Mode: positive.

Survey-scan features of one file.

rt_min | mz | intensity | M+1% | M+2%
14.87 | 580.585 | 3.7e1 | - | -
14.87 | 137.965 | 1.7e1 | - | -
14.87 | 527.549 | 1.0e1 | - | -
14.87 | 532.482 | 1.6e1 | - | -
14.87 | 646.633 | 1.6e1 | - | -
14.87 | 302.981 | 1.6e1 | - | -
14.87 | 495.479 | 1.5e1 | - | -
14.87 | 149.027 | 9.1e0 | - | -
14.88 | 185.993 | 1.4e1 | - | -
14.88 | 541.559 | 1.0e1 | - | -
14.89 | 578.565 | 2.4e1 | - | -
14.89 | 618.602 | 2.1e1 | - | -
14.89 | 422.370 | 1.0e1 | - | -
14.89 | 445.322 | 8.1e0 | - | -
14.90 | 110.019 | 2.4e1 | - | -
14.90 | 290.610 | 1.6e1 | - | -
14.90 | 540.444 | 1.2e1 | - | -
14.91 | 101.012 | 2.0e1 | - | -
14.91 | 558.506 | 1.6e1 | - | -
14.91 | 544.482 | 1.3e1 | - | -
14.91 | 687.145 | 1.0e1 | - | -
14.91 | 569.583 | 1.0e1 | - | -
14.91 | 493.472 | 1.0e1 | - | -
14.92 | 506.468 | 2.8e1 | - | -
14.92 | 582.587 | 2.1e1 | - | -
14.92 | 605.594 | 1.2e1 | - | -
14.93 | 523.511 | 1.8e1 | - | -
14.93 | 117.961 | 1.3e1 | - | -
14.93 | 113.517 | 1.0e1 | - | -
14.93 | 549.512 | 8.1e0 | - | -
14.93 | 286.904 | 2.1e1 | - | -
14.93 | 102.130 | 1.4e1 | - | -
14.93 | 541.549 | 1.0e1 | - | -
14.93 | 537.183 | 1.0e1 | - | -
14.93 | 677.686 | 8.1e0 | - | -
14.94 | 284.914 | 4.3e1 | 33 | -
14.94 | 590.561 | 2.7e1 | - | -
14.94 | 574.534 | 1.7e1 | - | -
14.94 | 572.517 | 1.5e1 | - | -
14.94 | 509.498 | 1.3e1 | - | -
14.95 | 594.585 | 2.5e1 | - | -
14.95 | 492.445 | 2.4e1 | - | -
14.95 | 560.524 | 2.1e1 | - | -
14.95 | 182.193 | 1.4e1 | - | -
14.96 | 576.548 | 3.4e1 | - | -
14.96 | 536.516 | 3.0e1 | - | -
14.96 | 647.632 | 1.4e1 | - | -
14.97 | 620.617 | 3.2e1 | 53 | -
14.97 | 634.635 | 2.6e1 | - | -
14.97 | 632.599 | 2.4e1 | - | -
14.97 | 638.651 | 2.2e1 | - | -
14.97 | 581.591 | 1.7e1 | - | -
14.97 | 291.615 | 1.0e1 | - | -
14.97 | 580.211 | 1.0e1 | - | -
14.98 | 313.909 | 1.7e1 | - | -
14.98 | 165.989 | 3.2e1 | - | -
14.98 | 604.573 | 2.5e1 | - | -
14.98 | 103.959 | 1.6e1 | - | -
14.98 | 530.463 | 1.5e1 | - | -
14.98 | 258.909 | 1.3e1 | - | -
14.98 | 215.888 | 1.2e1 | - | -
14.98 | 290.606 | 1.2e1 | - | -
14.99 | 113.966 | 2.7e1 | - | -
14.99 | 470.474 | 1.7e1 | - | -
14.99 | 335.277 | 1.0e1 | - | -
14.99 | 102.959 | 7.1e0 | - | -
15.00 | 424.369 | 1.1e1 | - | -
15.00 | 507.458 | 1.0e1 | - | -
15.00 | 649.621 | 9.8e0 | - | -
15.00 | 188.978 | 9.1e0 | - | -
15.01 | 241.883 | 2.9e1 | - | -
15.01 | 256.914 | 2.7e1 | - | -
15.01 | 618.580 | 2.2e1 | - | -
15.01 | 498.500 | 1.6e1 | - | -
15.01 | 247.881 | 1.1e1 | - | -
15.01 | 673.653 | 8.1e0 | - | -
15.02 | 284.914 | 4.9e1 | - | -
15.02 | 538.534 | 3.0e1 | - | -
15.02 | 494.811 | 2.1e1 | - | -
15.03 | 554.561 | 2.6e1 | - | -
15.03 | 286.906 | 2.5e1 | - | -
15.03 | 546.502 | 2.3e1 | - | -
15.03 | 466.269 | 1.6e1 | - | -
15.03 | 113.518 | 1.5e1 | - | -
15.03 | 158.979 | 1.4e1 | - | -
15.03 | 288.907 | 8.0e0 | - | -
15.04 | 453.788 | 3.6e1 | - | -
15.04 | 564.545 | 3.5e1 | - | -
15.04 | 508.491 | 3.3e1 | - | -
15.04 | 620.600 | 2.8e1 | - | -
15.04 | 302.982 | 2.5e1 | - | -
15.04 | 582.607 | 2.3e1 | - | -
15.04 | 447.248 | 4.4e1 | - | -
15.04 | 608.605 | 2.9e1 | - | -
15.04 | 241.889 | 2.8e1 | - | -
15.04 | 540.550 | 2.7e1 | - | -
15.04 | 606.597 | 2.6e1 | - | -
15.04 | 137.965 | 2.2e1 | - | -
15.04 | 593.577 | 1.6e1 | - | -
15.04 | 684.650 | 1.5e1 | - | -
15.04 | 497.479 | 1.3e1 | - | -
15.04 | 456.460 | 1.3e1 | - | -
15.04 | 423.349 | 8.1e0 | - | -
15.05 | 145.957 | 5.2e1 | - | -
15.05 | 566.560 | 3.2e1 | - | -
15.05 | 494.470 | 2.9e1 | - | -
15.05 | 114.016 | 2.8e1 | - | -
15.05 | 525.517 | 1.4e1 | - | -
15.05 | 356.826 | 1.2e1 | - | -
15.06 | 526.535 | 3.1e1 | - | -
15.06 | 138.976 | 3.1e1 | - | -
15.06 | 602.563 | 2.3e1 | - | -
15.06 | 682.159 | 7.1e0 | - | -
15.07 | 677.686 | 1.1e1 | - | -
15.07 | 645.615 | 1.1e1 | - | -
15.07 | 291.619 | 1.1e1 | - | -
15.07 | 126.971 | 7.6e0 | - | -
15.08 | 580.580 | 3.0e1 | - | -
15.08 | 672.651 | 1.9e1 | - | -
15.08 | 207.019 | 1.2e1 | - | -
15.09 | 541.201 | 5.0e1 | - | -
15.09 | 596.608 | 3.4e1 | - | -
15.09 | 606.590 | 3.3e1 | - | -
15.09 | 449.262 | 1.5e1 | - | -
15.09 | 380.331 | 1.1e1 | - | -
15.09 | 552.545 | 3.6e1 | - | -
15.09 | 314.280 | 2.5e1 | - | -
15.09 | 113.964 | 2.5e1 | - | -
15.10 | 241.884 | 3.4e1 | - | -
15.10 | 568.584 | 2.8e1 | - | -
15.10 | 125.971 | 1.6e1 | - | -
15.10 | 102.510 | 1.6e1 | - | -
15.11 | 138.980 | 3.7e1 | - | -
15.11 | 520.496 | 2.6e1 | - | -
15.11 | 498.494 | 2.2e1 | - | -
15.11 | 167.988 | 2.1e1 | - | -
15.11 | 111.973 | 1.3e1 | - | -
15.11 | 540.201 | 1.0e1 | - | -
15.12 | 618.582 | 2.9e1 | - | -
15.12 | 568.571 | 2.9e1 | - | -
15.12 | 467.285 | 2.9e1 | 38 | -
15.12 | 468.455 | 2.4e1 | - | -
15.12 | 185.993 | 1.8e1 | - | -
15.12 | 617.592 | 1.3e1 | - | -
15.13 | 284.910 | 5.1e1 | - | -
15.13 | 564.551 | 4.4e1 | - | -
15.13 | 258.905 | 1.9e1 | - | -
15.13 | 628.589 | 1.8e1 | - | -
15.13 | 103.956 | 1.6e1 | - | -
15.14 | 526.526 | 3.4e1 | - | -
15.14 | 581.575 | 2.3e1 | - | -
15.14 | 519.481 | 1.1e1 | - | -
15.14 | 453.788 | 5.2e1 | - | -
15.14 | 138.977 | 3.9e1 | - | -
15.14 | 540.549 | 3.3e1 | - | -
15.14 | 494.463 | 2.7e1 | - | -
15.14 | 553.557 | 2.3e1 | - | -
15.14 | 518.467 | 2.0e1 | - | -
15.14 | 641.137 | 1.4e1 | - | -
15.14 | 188.980 | 1.3e1 | - | -
15.14 | 667.670 | 1.0e1 | - | -
15.14 | 538.200 | 8.1e0 | - | -
15.15 | 590.556 | 3.3e1 | - | -
15.15 | 622.621 | 3.1e1 | - | -
15.15 | 244.883 | 2.1e1 | - | -
15.15 | 556.485 | 1.4e1 | - | -
15.15 | 686.651 | 1.4e1 | - | -
15.15 | 102.128 | 1.2e1 | - | -
15.16 | 634.629 | 3.2e1 | - | -
15.16 | 113.518 | 2.1e1 | - | -
15.16 | 302.902 | 1.4e1 | - | -
15.16 | 149.026 | 1.2e1 | - | -
15.17 | 539.200 | 2.7e1 | - | -
15.17 | 313.911 | 2.0e1 | - | -
15.17 | 619.598 | 1.4e1 | - | -
15.17 | 445.327 | 1.4e1 | - | -
15.17 | 109.516 | 1.1e1 | - | -
15.17 | 694.697 | 6.6e0 | - | -
15.18 | 284.913 | 5.0e1 | - | -
15.18 | 608.600 | 3.4e1 | - | -
15.18 | 582.601 | 3.2e1 | - | -
15.18 | 551.550 | 2.2e1 | - | -
15.18 | 589.555 | 1.8e1 | - | -
15.18 | 182.195 | 1.8e1 | - | -
15.18 | 525.514 | 1.8e1 | - | -
15.18 | 583.584 | 1.7e1 | - | -
15.18 | 483.468 | 1.6e1 | - | -
15.18 | 521.476 | 1.5e1 | - | -
15.18 | 663.473 | 1.1e1 | - | -
15.19 | 624.631 | 2.7e1 | - | -
15.19 | 314.271 | 2.6e1 | - | -
15.19 | 616.585 | 2.4e1 | - | -
15.19 | 239.238 | 1.2e1 | - | -
15.19 | 105.957 | 8.1e0 | - | -
15.20 | 142.990 | 4.5e1 | - | -
15.20 | 704.707 | 1.8e1 | - | -
15.20 | 580.220 | 1.7e1 | - | -
15.20 | 111.277 | 1.6e1 | - | -
15.20 | 557.481 | 8.4e0 | - | -
15.20 | 689.661 | 6.2e0 | - | -
